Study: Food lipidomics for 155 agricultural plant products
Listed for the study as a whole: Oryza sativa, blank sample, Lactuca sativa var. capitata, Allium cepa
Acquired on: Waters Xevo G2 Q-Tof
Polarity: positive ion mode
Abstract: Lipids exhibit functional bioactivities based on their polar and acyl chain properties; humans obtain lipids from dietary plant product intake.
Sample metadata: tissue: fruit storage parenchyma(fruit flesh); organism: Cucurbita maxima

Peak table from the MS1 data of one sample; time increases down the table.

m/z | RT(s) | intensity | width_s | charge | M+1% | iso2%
129.1010 | 45 | 3.0e2 | 2 | - | - | -
182.9857 | 45 | 5.9e2 | 10 | - | - | -
225.1422 | 45 | 5.5e2 | 1 | - | - | -
170.1271 | 46 | 4.8e2 | 3 | - | - | -
289.2965 | 46 | 3.1e2 | 3 | - | - | -
155.9743 | 47 | 6.3e2 | 5 | - | - | -
188.9562 | 47 | 8.2e2 | 4 | - | - | -
351.2485 | 47 | 3.1e2 | 2 | - | - | -
244.2634 | 47 | 3.0e2 | 2 | - | - | -
190.9576 | 47 | 8.7e2 | 4 | - | - | -
146.9822 | 47 | 6.0e2 | 6 | - | - | -
170.1231 | 48 | 6.4e2 | 3 | - | - | -
288.2901 | 48 | 9.9e2 | 7 | - | - | -
196.9936 | 48 | 3.3e2 | 2 | - | - | -
141.9563 | 49 | 3.6e2 | 1 | - | - | -
391.2823 | 49 | 3.2e2 | 2 | - | - | -
219.1754 | 49 | 3.4e2 | 1 | - | - | -
144.9816 | 50 | 1.4e3 | 4 | - | - | -
147.9301 | 50 | 1.1e3 | 12 | - | - | -
149.0224 | 50 | 4.0e2 | 2 | - | - | -
190.9583 | 50 | 9.2e2 | 3 | - | - | -
171.1465 | 50 | 3.0e2 | 3 | - | - | -
303.1936 | 50 | 2.9e2 | 4 | - | - | -
182.9876 | 51 | 7.2e2 | 1 | - | - | -
295.1788 | 51 | 2.8e2 | 2 | - | - | -
155.9791 | 52 | 2.9e2 | 2 | - | - | -
188.9595 | 52 | 8.9e2 | 7 | - | - | -
209.1941 | 52 | 3.8e2 | 4 | - | - | -
153.1264 | 52 | 3.8e2 | 3 | - | - | -
230.2462 | 52 | 2.9e2 | 3 | - | - | -
135.1174 | 52 | 3.4e2 | 6 | - | - | -
146.9791 | 53 | 4.6e2 | 2 | - | - | -
244.2698 | 53 | 2.9e2 | 1 | - | - | -
170.1289 | 53 | 6.2e2 | 9 | - | - | -
209.1859 | 54 | 3.9e2 | 4 | - | - | -
304.2963 | 54 | 3.0e2 | 1 | - | - | -
144.9829 | 55 | 8.3e2 | 13 | - | - | -
288.2905 | 55 | 6.4e2 | 2 | - | - | -
149.9309 | 55 | 1.0e3 | 15 | - | - | -
146.9823 | 55 | 5.7e2 | 2 | - | - | -
288.2806 | 56 | 3.0e2 | 2 | - | - | -
171.1109 | 56 | 3.0e2 | 4 | - | - | -
155.1046 | 57 | 3.3e2 | 4 | - | - | -
103.9525 | 57 | 3.6e2 | 2 | - | - | -
203.1088 | 57 | 2.9e2 | 5 | - | - | -
343.2278 | 57 | 5.2e2 | 3 | - | - | -
203.0997 | 57 | 4.2e2 | 2 | - | - | -
294.2064 | 57 | 1.1e3 | 7 | - | - | -
343.2155 | 57 | 5.9e2 | 1 | - | - | -
304.2853 | 58 | 3.0e2 | 2 | - | - | -
294.2029 | 58 | 1.0e3 | 2 | - | - | -
170.1289 | 58 | 4.6e2 | 2 | - | - | -
343.2220 | 59 | 6.0e2 | 2 | - | - | -
233.1529 | 59 | 3.4e2 | 1 | - | - | -
190.9587 | 60 | 1.0e3 | 6 | - | - | -
118.0837 | 60 | 6.3e2 | 1 | - | - | -
149.0226 | 60 | 3.9e2 | 3 | - | - | -
278.1791 | 60 | 3.7e2 | 3 | - | - | -
391.2864 | 61 | 3.6e2 | 2 | - | - | -
197.0013 | 61 | 7.8e2 | 11 | - | - | -
304.2867 | 61 | 3.3e2 | 2 | - | - | -
171.1502 | 62 | 8.4e2 | 2 | - | - | -
199.1703 | 62 | 2.9e2 | 3 | - | - | -
182.9837 | 62 | 6.2e2 | 10 | - | - | -
294.2102 | 63 | 7.1e2 | 2 | - | - | -
318.1331 | 63 | 3.2e2 | 2 | - | - | -
277.1757 | 63 | 3.1e2 | 3 | - | - | -
190.9557 | 63 | 6.5e2 | 3 | - | - | -
149.0207 | 63 | 3.4e2 | 2 | - | - | -
146.9805 | 64 | 5.3e2 | 4 | - | - | -
215.0189 | 64 | 3.6e2 | 1 | - | - | -
225.1436 | 66 | 3.1e2 | 1 | - | - | -
155.9736 | 66 | 5.0e2 | 2 | - | - | -
144.9821 | 66 | 8.7e2 | 4 | - | - | -
327.2312 | 67 | 4.6e2 | 3 | - | - | -
309.2221 | 67 | 3.9e2 | 4 | - | - | -
188.9583 | 67 | 8.3e2 | 4 | - | - | -
118.0882 | 67 | 3.4e2 | 2 | - | - | -
190.9587 | 67 | 7.2e2 | 4 | - | - | -
288.2532 | 67 | 4.9e2 | 5 | - | - | -
197.0023 | 68 | 7.2e2 | 2 | - | - | -
170.1261 | 68 | 4.3e2 | 3 | - | - | -
170.1319 | 68 | 5.0e2 | 3 | - | - | -
451.2813 | 68 | 3.8e2 | 4 | - | - | -
149.9310 | 69 | 1.1e3 | 14 | - | - | -
196.9993 | 70 | 6.6e2 | 3 | - | - | -
241.2068 | 70 | 3.0e2 | 3 | - | - | -
190.9563 | 70 | 1.0e3 | 11 | - | - | -
277.2139 | 70 | 5.7e2 | 5 | - | - | -
149.9277 | 71 | 7.2e2 | 2 | - | - | -
147.9315 | 71 | 1.3e3 | 14 | - | - | -
188.9581 | 71 | 7.3e2 | 4 | - | - | -
822.4774 | 71 | 5.3e2 | 2 | - | - | -
182.9853 | 71 | 5.1e2 | 3 | - | - | -
309.2192 | 71 | 5.0e2 | 3 | - | - | -
146.9783 | 71 | 4.1e2 | 2 | - | - | -
277.2241 | 71 | 3.2e2 | 2 | - | - | -
451.2767 | 71 | 3.1e2 | 4 | - | - | -
199.1735 | 72 | 4.1e2 | 1 | - | - | -
170.1280 | 72 | 6.9e2 | 4 | - | - | -
316.3225 | 72 | 5.4e2 | 2 | - | - | -
327.2299 | 73 | 8.7e2 | 3 | - | - | -
155.0514 | 74 | 3.2e2 | 2 | - | - | -
328.2377 | 74 | 3.5e2 | 2 | - | - | -
199.1715 | 74 | 3.6e2 | 2 | - | - | -
316.2858 | 75 | 3.3e2 | 3 | - | - | -
169.1237 | 75 | 2.9e2 | 2 | - | - | -
257.1893 | 75 | 5.7e2 | 2 | - | - | -
171.1481 | 75 | 3.8e2 | 2 | - | - | -
191.0768 | 75 | 3.1e2 | 2 | - | - | -
275.2002 | 76 | 1.3e3 | 3 | - | - | -
188.9545 | 76 | 6.2e2 | 2 | - | - | -
146.9752 | 76 | 3.4e2 | 2 | - | - | -
267.1724 | 76 | 6.6e2 | 3 | - | - | -
144.9786 | 76 | 4.0e2 | 2 | - | - | -
518.3247 | 76 | 8.9e2 | 2 | - | - | -
191.0727 | 76 | 5.1e2 | 2 | - | - | -
196.9993 | 77 | 7.0e2 | 6 | - | - | -
182.9899 | 77 | 4.8e2 | 1 | - | - | -
188.9636 | 77 | 3.9e2 | 2 | - | - | -
170.1289 | 77 | 9.5e2 | 2 | - | - | -
191.0694 | 77 | 5.5e2 | 4 | - | - | -
383.2580 | 77 | 4.4e2 | 3 | - | - | -
241.2022 | 77 | 3.6e2 | 2 | - | - | -
266.1482 | 78 | 3.2e2 | 3 | - | - | -
181.1242 | 78 | 3.1e2 | 3 | - | - | -
150.0275 | 78 | 5.6e2 | 5 | - | - | -
167.0318 | 78 | 5.4e2 | 1 | - | - | -
301.1381 | 78 | 3.1e2 | 2 | - | - | -
205.0861 | 78 | 1.2e3 | 6 | 1 | 13 | -
209.0815 | 78 | 4.5e2 | 2 | - | - | -
209.0758 | 79 | 6.4e2 | 5 | - | - | -
118.0832 | 79 | 3.0e2 | 1 | - | - | -
316.2805 | 80 | 5.3e2 | 4 | - | - | -
155.9736 | 80 | 4.3e2 | 3 | - | - | -
146.9816 | 80 | 3.7e2 | 3 | - | - | -
188.9580 | 80 | 9.9e2 | 4 | - | - | -
197.0048 | 81 | 3.9e2 | 2 | - | - | -
199.1735 | 81 | 3.6e2 | 3 | - | - | -
196.9980 | 81 | 5.7e2 | 2 | - | - | -
170.1252 | 81 | 4.6e2 | 4 | - | - | -
144.9822 | 82 | 7.7e2 | 6 | - | - | -
171.1508 | 82 | 3.1e2 | 2 | - | - | -
118.0862 | 83 | 4.4e2 | 1 | - | - | -
171.1480 | 83 | 7.9e2 | 3 | - | - | -
323.2190 | 83 | 6.2e2 | 2 | - | - | -
188.9587 | 85 | 8.4e2 | 5 | - | - | -
182.9852 | 85 | 5.1e2 | 4 | - | - | -
688.4916 | 85 | 3.0e2 | 3 | - | - | -
207.1546 | 85 | 2.8e2 | 1 | - | - | -
190.9590 | 86 | 8.6e2 | 13 | - | - | -
198.1576 | 86 | 3.1e2 | 1 | - | - | -
129.1029 | 86 | 2.9e2 | 3 | - | - | -
188.9554 | 87 | 7.2e2 | 2 | - | - | -
301.2174 | 87 | 3.1e2 | 2 | - | - | -
279.2364 | 87 | 6.6e2 | 2 | - | - | -
277.2158 | 87 | 5.7e2 | 2 | - | - | -
197.0017 | 87 | 6.4e2 | 5 | - | - | -
688.5008 | 87 | 4.0e2 | 2 | - | - | -
149.9338 | 88 | 6.2e2 | 3 | - | - | -
149.0245 | 88 | 5.6e2 | 8 | - | - | -
295.2323 | 88 | 4.0e2 | 2 | - | - | -
155.9756 | 89 | 4.1e2 | 3 | - | - | -
318.3048 | 89 | 3.1e2 | 2 | - | - | -
518.3286 | 89 | 4.4e2 | 2 | - | - | -
207.1623 | 90 | 4.1e2 | 3 | - | - | -
518.3137 | 91 | 6.6e2 | 2 | - | - | -
688.4849 | 92 | 3.0e2 | 2 | - | - | -
188.9597 | 92 | 7.8e2 | 11 | - | - | -
826.5034 | 93 | 2.8e2 | 2 | - | - | -
129.1054 | 93 | 3.1e2 | 1 | - | - | -
199.1669 | 93 | 3.5e2 | 2 | - | - | -
237.1541 | 94 | 3.3e2 | 3 | - | - | -
170.1291 | 94 | 6.7e2 | 2 | - | - | -
353.2670 | 94 | 4.4e2 | 3 | - | - | -
169.0859 | 95 | 3.6e2 | 2 | - | - | -
521.3239 | 95 | 5.1e2 | 2 | - | - | -
170.1333 | 95 | 4.9e2 | 3 | - | - | -
286.1908 | 95 | 3.4e2 | 2 | - | - | -
521.3470 | 95 | 4.4e2 | 3 | - | - | -
383.2569 | 95 | 1.3e3 | 6 | 1 | 35 | -
144.9815 | 95 | 7.6e2 | 3 | - | - | -
199.1699 | 95 | 4.0e2 | 3 | - | - | -
182.9842 | 96 | 4.9e2 | 3 | - | - | -
155.9730 | 96 | 4.8e2 | 1 | - | - | -
532.3464 | 96 | 2.9e2 | 2 | - | - | -
425.2634 | 96 | 4.7e2 | 5 | - | - | -
147.9248 | 96 | 5.9e2 | 3 | - | - | -
215.1444 | 96 | 4.3e2 | 3 | - | - | -
382.2424 | 96 | 2.9e2 | 1 | - | - | -
424.2637 | 97 | 5.2e2 | 2 | - | - | -
135.0998 | 97 | 3.0e2 | 2 | - | - | -
170.1301 | 97 | 5.2e2 | 5 | - | - | -
284.3280 | 97 | 5.1e2 | 2 | - | - | -
149.0226 | 98 | 4.7e2 | 3 | - | - | -
696.4089 | 98 | 4.9e2 | 4 | - | - | -
118.0876 | 98 | 3.0e2 | 1 | - | - | -
190.9600 | 99 | 6.0e2 | 3 | - | - | -
382.2494 | 99 | 3.1e2 | 1 | - | - | -
149.9323 | 99 | 1.1e3 | 10 | - | - | -
383.2586 | 99 | 5.2e2 | 1 | - | - | -
196.9983 | 100 | 5.1e2 | 2 | - | - | -
409.2659 | 100 | 3.8e2 | 2 | - | - | -
826.5102 | 100 | 3.4e2 | 1 | - | - | -
144.9852 | 100 | 6.5e2 | 8 | - | - | -
522.3451 | 100 | 5.2e2 | 4 | - | - | -
688.4115 | 101 | 4.0e2 | 5 | - | - | -
197.0027 | 101 | 3.9e2 | 3 | - | - | -
147.9326 | 101 | 1.0e3 | 3 | - | - | -
157.1021 | 101 | 4.7e2 | 2 | - | - | -
826.5214 | 101 | 3.6e2 | 6 | - | - | -
478.2892 | 102 | 6.4e2 | 3 | - | - | -
171.1521 | 102 | 3.8e2 | 4 | - | - | -
190.9567 | 102 | 8.1e2 | 4 | - | - | -
478.2974 | 102 | 6.3e2 | 3 | - | - | -
170.1264 | 102 | 5.8e2 | 3 | - | - | -
856.5370 | 102 | 3.0e2 | 3 | - | - | -
618.4177 | 102 | 7.5e2 | 3 | - | - | -
1020.6247 | 102 | 3.3e2 | 3 | - | - | -
689.4317 | 103 | 2.9e2 | 3 | - | - | -
619.4343 | 103 | 4.0e2 | 2 | - | - | -
326.3761 | 103 | 8.3e2 | 2 | - | - | -
408.2666 | 103 | 8.3e2 | 3 | - | - | -
538.3469 | 103 | 6.9e2 | 5 | - | - | -
171.1472 | 103 | 4.5e2 | 6 | - | - | -
618.4310 | 104 | 1.1e3 | 3 | - | - | -
188.9580 | 104 | 8.2e2 | 4 | - | - | -
408.2582 | 104 | 8.0e2 | 3 | - | - | -
147.9313 | 104 | 8.5e2 | 7 | - | - | -
619.4235 | 104 | 5.1e2 | 3 | - | - | -
199.1686 | 104 | 4.8e2 | 1 | - | - | -
392.2625 | 104 | 3.5e2 | 2 | - | - | -
326.3809 | 104 | 7.5e2 | 2 | - | - | -
585.4138 | 104 | 6.5e2 | 2 | - | - | -
221.1554 | 104 | 4.1e2 | 3 | - | - | -
147.9362 | 104 | 4.0e2 | 2 | - | - | -
207.1586 | 105 | 2.8e2 | 5 | - | - | -
182.9868 | 105 | 3.8e2 | 2 | - | - | -
496.3292 | 106 | 7.7e2 | 3 | - | - | -
391.2683 | 106 | 7.0e2 | 2 | - | - | -
300.2919 | 106 | 3.9e2 | 5 | - | - | -
620.3962 | 106 | 3.8e2 | 5 | - | - | -
603.3874 | 107 | 6.2e2 | 5 | - | - | -
519.3393 | 107 | 5.3e2 | 2 | - | - | -
574.3571 | 107 | 3.3e2 | 5 | - | - | -
228.2267 | 107 | 3.3e2 | 3 | - | - | -
349.2513 | 108 | 1.1e3 | 4 | - | - | -
603.3967 | 108 | 5.4e2 | 4 | - | - | -
497.3411 | 108 | 4.7e2 | 5 | - | - | -
532.3546 | 108 | 4.5e2 | 4 | - | - | -
518.3374 | 108 | 9.4e2 | 3 | - | - | -
824.5001 | 108 | 4.0e2 | 4 | - | - | -
672.4225 | 108 | 3.2e2 | 4 | - | - | -
408.2633 | 109 | 3.7e2 | 2 | - | - | -
826.5313 | 109 | 4.2e2 | 6 | - | - | -
842.5117 | 109 | 3.3e2 | 3 | - | - | -
190.9615 | 109 | 8.1e2 | 1 | - | - | -
149.9324 | 110 | 1.1e3 | 5 | - | - | -
866.5084 | 110 | 5.4e2 | 2 | - | - | -
986.5873 | 110 | 2.8e2 | 2 | - | - | -
583.4074 | 110 | 4.6e2 | 7 | - | - | -
688.4843 | 110 | 3.7e2 | 5 | - | - | -
992.5423 | 110 | 4.6e2 | 1 | - | - | -
391.2849 | 110 | 3.9e2 | 6 | - | - | -
504.3339 | 111 | 1.0e3 | 2 | - | - | -
828.5378 | 111 | 6.9e2 | 2 | - | - | -
149.0230 | 111 | 3.6e2 | 7 | - | - | -
986.6085 | 111 | 3.5e2 | 2 | 1 | 64 | -
424.3634 | 111 | 3.3e2 | 3 | - | - | -
991.5590 | 111 | 2.9e2 | 2 | - | - | -
808.4977 | 111 | 2.9e2 | 2 | - | - | -
618.4235 | 111 | 1.2e3 | 2 | - | - | -
534.3690 | 111 | 4.8e2 | 2 | - | - | -
207.1632 | 112 | 3.5e2 | 3 | - | - | -
504.3106 | 112 | 9.9e2 | 2 | - | - | -
535.3710 | 112 | 4.4e2 | 2 | - | - | -
199.1704 | 112 | 3.3e2 | 2 | - | - | -
355.2828 | 112 | 1.3e3 | 4 | - | - | -
498.3447 | 112 | 6.4e2 | 2 | - | - | -
829.5263 | 112 | 5.0e2 | 1 | - | - | -
619.4310 | 112 | 3.5e2 | 3 | - | - | -
520.3405 | 112 | 8.0e2 | 2 | - | - | -
534.3518 | 112 | 7.5e2 | 3 | - | - | -
1003.5973 | 112 | 4.7e2 | 3 | - | - | -
866.5211 | 112 | 4.0e2 | 4 | - | - | -
1002.6206 | 112 | 3.7e2 | 3 | - | - | -
539.3175 | 113 | 1.3e3 | 2 | - | - | -
690.4367 | 113 | 7.8e2 | 4 | 1 | 44 | -
707.3957 | 113 | 4.0e2 | 1 | - | - | -
171.1494 | 113 | 3.7e2 | 4 | - | - | -
1020.5996 | 113 | 3.2e2 | 4 | - | - | -
828.5427 | 113 | 9.2e2 | 2 | 1 | 55 | -
844.5269 | 113 | 7.3e2 | 4 | - | - | -
523.3538 | 113 | 6.0e2 | 2 | - | - | -
1144.6360 | 113 | 4.3e2 | 4 | - | - | -
823.5544 | 113 | 3.4e2 | 4 | - | - | -
702.4386 | 113 | 4.1e2 | 5 | - | - | -
710.4780 | 113 | 3.0e2 | 1 | - | - | -
810.5249 | 114 | 1.3e3 | 5 | 1 | 54 | 18
1166.6779 | 114 | 5.6e2 | 2 | - | - | -
825.5117 | 114 | 3.8e2 | 4 | - | - | -
602.4335 | 114 | 3.4e2 | 2 | - | - | -
840.5706 | 114 | 5.9e2 | 2 | - | - | -
601.4162 | 114 | 5.0e2 | 3 | - | - | -
1182.6499 | 114 | 3.8e2 | 1 | - | - | -
700.4523 | 114 | 3.6e2 | 5 | - | - | -
824.4993 | 114 | 2.9e2 | 3 | - | - | -
199.1673 | 114 | 2.8e2 | 4 | - | - | -
1004.5837 | 115 | 4.3e2 | 5 | - | - | -
688.4765 | 115 | 4.0e2 | 4 | - | - | -
808.4883 | 115 | 3.9e2 | 3 | - | - | -
842.5629 | 115 | 3.5e2 | 2 | - | - | -
1164.6615 | 115 | 3.3e2 | 4 | - | - | -
197.0037 | 115 | 3.2e2 | 5 | - | - | -
690.4929 | 115 | 3.1e2 | 3 | - | - | -
498.3547 | 115 | 3.0e2 | 3 | - | - | -
170.1301 | 115 | 5.8e2 | 6 | - | - | -
843.5345 | 115 | 4.2e2 | 1 | - | - | -
858.5522 | 115 | 3.0e2 | 6 | - | - | -
690.4227 | 116 | 1.4e3 | 1 | - | - | -
827.5114 | 116 | 6.4e2 | 4 | - | - | -
618.4242 | 116 | 3.8e2 | 3 | - | - | -
1167.6776 | 116 | 3.3e2 | 1 | - | - | -
615.3929 | 116 | 3.2e2 | 3 | - | - | -
149.9319 | 116 | 7.5e2 | 10 | - | - | -
1004.6205 | 116 | 3.7e2 | 4 | - | - | -
846.5023 | 116 | 3.0e2 | 3 | - | - | -
698.4309 | 116 | 4.9e2 | 2 | - | - | -
614.3929 | 116 | 3.7e2 | 2 | - | - | -
827.5416 | 116 | 3.5e2 | 1 | - | - | -
199.1710 | 116 | 3.1e2 | 3 | - | - | -
349.2545 | 116 | 9.3e2 | 2 | - | - | -
391.2689 | 116 | 5.8e2 | 2 | - | - | -
182.9842 | 116 | 3.7e2 | 5 | - | - | -
1166.6501 | 116 | 3.4e2 | 4 | - | - | -
812.5149 | 116 | 3.3e2 | 2 | - | - | -
838.5485 | 116 | 3.1e2 | 2 | - | - | -
826.5199 | 117 | 1.0e3 | 5 | - | - | -
368.2651 | 117 | 4.8e2 | 5 | - | - | -
691.4379 | 117 | 3.5e2 | 2 | - | - | -
394.2799 | 117 | 1.3e3 | 2 | - | - | -
319.2846 | 117 | 5.2e2 | 2 | - | - | -
279.0957 | 117 | 3.8e2 | 3 | - | - | -
171.1544 | 117 | 3.6e2 | 2 | - | - | -
601.4216 | 117 | 3.4e2 | 4 | - | - | -
986.6150 | 117 | 3.2e2 | 3 | - | - | -
845.4982 | 117 | 5.8e2 | 1 | - | - | -
840.5290 | 117 | 4.2e2 | 2 | - | - | -
847.5131 | 117 | 3.6e2 | 2 | - | - | -
826.5034 | 117 | 9.9e2 | 2 | - | - | -
690.4354 | 117 | 9.7e2 | 3 | - | - | -
190.9575 | 117 | 8.5e2 | 3 | - | - | -
351.2508 | 117 | 6.1e2 | 2 | - | - | -
822.5554 | 117 | 4.0e2 | 2 | - | - | -
370.2856 | 117 | 3.6e2 | 2 | - | - | -
722.4605 | 117 | 3.0e2 | 2 | - | - | -
824.4898 | 118 | 4.6e2 | 2 | - | - | -
367.2623 | 118 | 1.0e3 | 4 | - | - | -
1149.6393 | 118 | 3.9e2 | 1 | 1 | 61 | -
241.2012 | 118 | 3.4e2 | 2 | - | - | -
846.5498 | 118 | 3.4e2 | 2 | - | - | -
1151.6577 | 118 | 3.3e2 | 2 | - | - | -
147.9327 | 118 | 9.7e2 | 5 | - | - | -
376.2718 | 118 | 8.0e2 | 2 | - | - | -
275.2579 | 118 | 7.0e2 | 3 | - | - | -
261.2212 | 118 | 5.5e2 | 3 | - | - | -
1004.6285 | 118 | 4.4e2 | 2 | - | - | -
690.5072 | 118 | 3.6e2 | 6 | - | - | -
840.5476 | 118 | 6.7e2 | 1 | - | - | -
275.2511 | 119 | 3.8e2 | 4 | - | - | -
809.5214 | 119 | 3.7e2 | 6 | - | - | -
301.2119 | 119 | 3.0e2 | 4 | - | - | -
827.5289 | 119 | 3.0e2 | 4 | - | - | -
824.5446 | 119 | 2.9e2 | 2 | - | - | -
989.5531 | 119 | 2.8e2 | 3 | - | - | -
847.4944 | 119 | 3.9e2 | 2 | - | - | -
300.2886 | 119 | 4.9e2 | 6 | - | - | -
147.9293 | 120 | 7.5e2 | 3 | - | - | -
1007.5646 | 120 | 3.0e2 | 3 | - | - | -
289.2496 | 120 | 4.1e2 | 3 | - | - | -
674.4308 | 120 | 4.0e2 | 2 | - | - | -
828.4933 | 121 | 3.7e2 | 5 | - | - | -
182.9897 | 121 | 3.2e2 | 4 | - | - | -
984.5916 | 121 | 3.2e2 | 6 | - | - | -
808.5122 | 121 | 1.1e3 | 3 | - | - | -
599.3871 | 121 | 3.9e2 | 4 | - | - | -
407.2893 | 121 | 3.0e2 | 3 | - | - | -
609.2639 | 122 | 8.5e2 | 4 | - | - | -
480.3039 | 122 | 5.6e2 | 5 | 1 | 43 | -
599.4047 | 122 | 4.0e2 | 5 | - | - | -
1004.6099 | 122 | 1.1e3 | 4 | - | - | -
809.5024 | 122 | 4.6e2 | 3 | - | - | -
619.4293 | 122 | 3.8e2 | 3 | - | - | -
771.4866 | 123 | 6.4e2 | 3 | - | - | -
1008.5480 | 123 | 4.9e2 | 2 | - | - | -
982.5728 | 123 | 4.5e2 | 4 | - | - | -
598.4145 | 123 | 4.3e2 | 3 | - | - | -
813.5314 | 123 | 4.2e2 | 2 | - | - | -
989.5385 | 123 | 3.4e2 | 4 | - | - | -
935.5728 | 123 | 3.3e2 | 2 | - | - | -
